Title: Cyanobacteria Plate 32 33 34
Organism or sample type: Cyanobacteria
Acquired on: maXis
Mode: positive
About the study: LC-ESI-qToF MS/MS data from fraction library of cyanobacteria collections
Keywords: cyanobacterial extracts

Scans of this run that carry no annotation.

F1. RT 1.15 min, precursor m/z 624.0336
204.975   4, 287.950   4,
329.958   3, 331.954   3,
351.960   5, 353.960   3,
393.970   7, 413.976   4,
415.975   3, 455.987   8,
457.978   3, 475.995   8,
477.986   11, 540.004   8,
541.016   4, 558.013   10,
622.028   100, 624.027   6

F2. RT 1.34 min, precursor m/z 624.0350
245.932   3, 289.948   2,
309.951   2, 331.952   2,
351.959   4, 393.969   7,
395.969   3, 413.974   4,
415.972   4, 455.986   6,
457.984   2, 475.992   4,
477.987   9, 540.006   12,
541.007   2, 558.020   4,
622.028   100, 624.036   4

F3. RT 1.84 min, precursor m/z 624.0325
212.914   2, 245.944   2,
246.914   3, 248.981   3,
267.940   3, 289.938   2,
329.954   5, 331.952   5,
333.948   2, 393.969   10,
413.976   7, 455.987   4,
475.996   5, 477.986   11,
540.004   6, 541.005   2,
558.015   6, 622.030   100

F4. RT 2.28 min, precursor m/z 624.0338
247.930   4, 269.937   6,
289.940   5, 331.953   4,
336.948   4, 391.966   4,
393.969   13, 413.973   6,
415.967   5, 455.989   6,
475.992   4, 476.998   4,
477.986   10, 540.005   12,
540.998   5, 558.018   7,
622.028   100, 624.032   4

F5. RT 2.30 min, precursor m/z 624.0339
125.994   2, 191.955   2,
204.974   3, 269.937   4,
287.946   3, 289.943   2,
331.956   3, 393.970   5,
413.977   2, 415.974   3,
455.995   5, 475.990   5,
477.989   11, 540.004   13,
558.020   4, 622.030   100,
622.113   3, 624.031   4

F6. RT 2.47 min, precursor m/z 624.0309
269.936   4, 311.951   4,
329.953   3, 331.950   6,
333.945   3, 351.958   4,
391.973   3, 393.972   6,
413.979   3, 415.972   3,
455.987   6, 456.992   4,
475.995   7, 477.988   8,
540.005   20, 558.012   8,
622.028   100, 624.030   3

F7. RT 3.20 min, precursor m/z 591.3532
114.091   65, 115.096   5,
131.052   2, 134.098   8,
142.086   100, 143.090   7,
162.094   6, 227.174   51,
228.177   12, 365.178   3,
366.187   4, 388.260   3,
478.264   4, 479.265   2

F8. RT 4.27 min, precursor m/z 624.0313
246.920   4, 247.935   3,
248.922   2, 331.953   5,
353.957   4, 373.965   2,
393.971   6, 394.970   3,
395.960   3, 413.979   7,
415.971   5, 455.983   7,
475.993   8, 477.989   3,
540.005   17, 541.006   3,
558.013   6, 622.029   100

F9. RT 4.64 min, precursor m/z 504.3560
169.019   3, 243.195   3,
265.178   100, 266.180   12,
283.188   11, 347.150   2

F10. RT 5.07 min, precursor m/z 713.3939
198.063   11, 251.101   18,
291.139   8, 309.149   7,
321.144   12, 333.140   12,
357.200   12, 358.208   5,
361.176   11, 362.178   7,
379.185   100, 380.190   18,
381.205   9

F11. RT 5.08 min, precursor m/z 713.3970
198.060   16, 251.096   5,
291.129   5, 292.141   11,
333.145   11, 357.207   5,
361.175   8, 379.185   100,
379.244   7, 380.189   26,
381.193   11

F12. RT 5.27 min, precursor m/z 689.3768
175.073   7, 189.093   9,
193.082   6, 230.124   7,
231.102   8, 245.116   8,
270.125   7, 271.130   62,
272.135   14, 288.133   5,
295.118   6, 311.161   13,
339.192   31, 355.156   15,
357.202   100, 358.207   29,
373.166   11, 379.182   6
